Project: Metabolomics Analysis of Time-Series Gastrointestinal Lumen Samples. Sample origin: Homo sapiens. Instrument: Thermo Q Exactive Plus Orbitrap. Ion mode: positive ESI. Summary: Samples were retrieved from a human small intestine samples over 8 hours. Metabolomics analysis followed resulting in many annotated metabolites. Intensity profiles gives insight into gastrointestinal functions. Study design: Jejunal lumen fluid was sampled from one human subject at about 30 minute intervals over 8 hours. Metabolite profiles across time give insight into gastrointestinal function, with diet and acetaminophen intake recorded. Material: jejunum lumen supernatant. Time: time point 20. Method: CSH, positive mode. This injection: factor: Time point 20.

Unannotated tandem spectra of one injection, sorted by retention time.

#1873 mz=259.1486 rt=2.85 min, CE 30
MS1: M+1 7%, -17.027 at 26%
# Ion m/z;Relative
96.619;87
134.181;100
144.219;100

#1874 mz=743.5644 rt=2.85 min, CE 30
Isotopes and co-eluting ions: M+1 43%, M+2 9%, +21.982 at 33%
# Ion m/z;Relative
86.033;1
198.158;3
198.176;1
238.799;1
387.183;2
405.283;1
479.317;1
697.470;1
743.564;100

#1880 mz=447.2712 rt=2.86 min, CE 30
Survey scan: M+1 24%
# Ion m/z;Relative
76.081;4
82.945;5
90.977;48
242.859;4
379.283;100

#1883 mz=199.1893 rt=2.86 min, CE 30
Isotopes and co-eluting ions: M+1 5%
# Ion m/z;Relative
74.097;1
83.086;1
199.189;100

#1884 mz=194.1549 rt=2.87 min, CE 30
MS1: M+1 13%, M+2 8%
# Ion m/z;Relative
98.060;1
135.045;6
194.155;100

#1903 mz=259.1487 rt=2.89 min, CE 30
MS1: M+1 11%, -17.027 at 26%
# Ion m/z;Relative
74.482;82
74.816;83
77.574;91
83.082;91
91.794;95
95.711;82
128.698;92
160.630;86
184.638;88
198.527;100

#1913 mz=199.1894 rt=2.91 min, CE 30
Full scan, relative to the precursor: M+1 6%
# Ion m/z;Relative
74.097;1
83.086;1
100.076;1
199.189;100

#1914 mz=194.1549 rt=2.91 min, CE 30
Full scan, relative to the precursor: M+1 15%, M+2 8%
# Ion m/z;Relative
98.060;1
135.045;5
194.155;100

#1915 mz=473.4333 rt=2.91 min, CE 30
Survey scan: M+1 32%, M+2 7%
# Ion m/z;Relative
71.086;3
88.112;100

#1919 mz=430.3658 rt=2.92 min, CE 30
# Ion m/z;Relative
81.060;9
90.977;100
99.924;10
158.965;61
196.959;70
226.953;84
304.180;19
311.296;13

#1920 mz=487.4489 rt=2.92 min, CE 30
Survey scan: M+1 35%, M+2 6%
# Ion m/z;Relative
85.102;8
102.128;100

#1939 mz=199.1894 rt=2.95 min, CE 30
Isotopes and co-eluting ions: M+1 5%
# Ion m/z;Relative
74.097;1
199.189;100

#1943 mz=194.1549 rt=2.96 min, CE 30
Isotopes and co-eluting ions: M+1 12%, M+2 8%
# Ion m/z;Relative
98.060;1
135.045;4
194.155;100

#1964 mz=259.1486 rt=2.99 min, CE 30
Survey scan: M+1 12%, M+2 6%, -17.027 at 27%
# Ion m/z;Relative
71.868;56
82.845;60
101.107;60
199.484;100
199.501;74
209.400;65

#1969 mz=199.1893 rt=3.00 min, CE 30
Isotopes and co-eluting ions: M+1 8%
# Ion m/z;Relative
74.097;1
100.076;1
199.189;100

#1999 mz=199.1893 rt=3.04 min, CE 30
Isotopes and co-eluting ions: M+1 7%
# Ion m/z;Relative
74.097;1
83.086;1
100.076;1
197.050;1
199.189;100

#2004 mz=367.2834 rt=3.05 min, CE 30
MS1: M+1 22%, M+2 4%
# Ion m/z;Relative
367.283;100

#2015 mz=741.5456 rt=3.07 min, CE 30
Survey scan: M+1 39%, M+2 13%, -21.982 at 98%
# Ion m/z;Relative
315.228;11
415.262;8
449.306;5
489.298;3
741.546;100

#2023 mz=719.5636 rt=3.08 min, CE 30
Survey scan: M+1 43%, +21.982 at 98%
# Ion m/z;Relative
79.948;3
79.954;1
179.882;1
393.280;2
467.319;2
719.564;100

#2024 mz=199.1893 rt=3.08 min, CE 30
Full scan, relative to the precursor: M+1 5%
# Ion m/z;Relative
74.097;1
83.086;1
199.189;100

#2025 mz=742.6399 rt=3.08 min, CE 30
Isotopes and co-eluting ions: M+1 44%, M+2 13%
# Ion m/z;Relative
78.049;10
126.061;11
315.228;100
316.232;78
327.293;13
415.262;52
416.266;45
449.309;40
450.311;52

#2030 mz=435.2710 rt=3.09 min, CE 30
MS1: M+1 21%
# Ion m/z;Relative
90.977;65
91.103;2
367.283;100

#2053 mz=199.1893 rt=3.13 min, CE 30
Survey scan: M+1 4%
# Ion m/z;Relative
74.097;1
199.189;100

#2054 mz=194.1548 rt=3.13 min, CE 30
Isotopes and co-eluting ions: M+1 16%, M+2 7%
# Ion m/z;Relative
98.060;1
135.044;5
194.155;100

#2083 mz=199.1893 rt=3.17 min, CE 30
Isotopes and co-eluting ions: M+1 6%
# Ion m/z;Relative
74.096;1
199.189;100

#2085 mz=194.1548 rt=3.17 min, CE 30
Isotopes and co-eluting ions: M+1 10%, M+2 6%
# Ion m/z;Relative
98.060;1
135.045;4
194.155;100

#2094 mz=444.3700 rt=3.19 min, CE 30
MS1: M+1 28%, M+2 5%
# Ion m/z;Relative
82.078;21
196.957;100
279.297;20
304.188;25
311.737;22

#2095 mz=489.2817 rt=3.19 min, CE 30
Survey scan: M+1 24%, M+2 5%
# Ion m/z;Relative
90.977;26
421.294;100

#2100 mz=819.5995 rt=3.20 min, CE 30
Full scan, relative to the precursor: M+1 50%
# Ion m/z;Relative
421.294;100

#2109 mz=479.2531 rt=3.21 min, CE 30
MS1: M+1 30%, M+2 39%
# Ion m/z;Relative
80.948;100
88.112;17
89.116;3
421.294;9
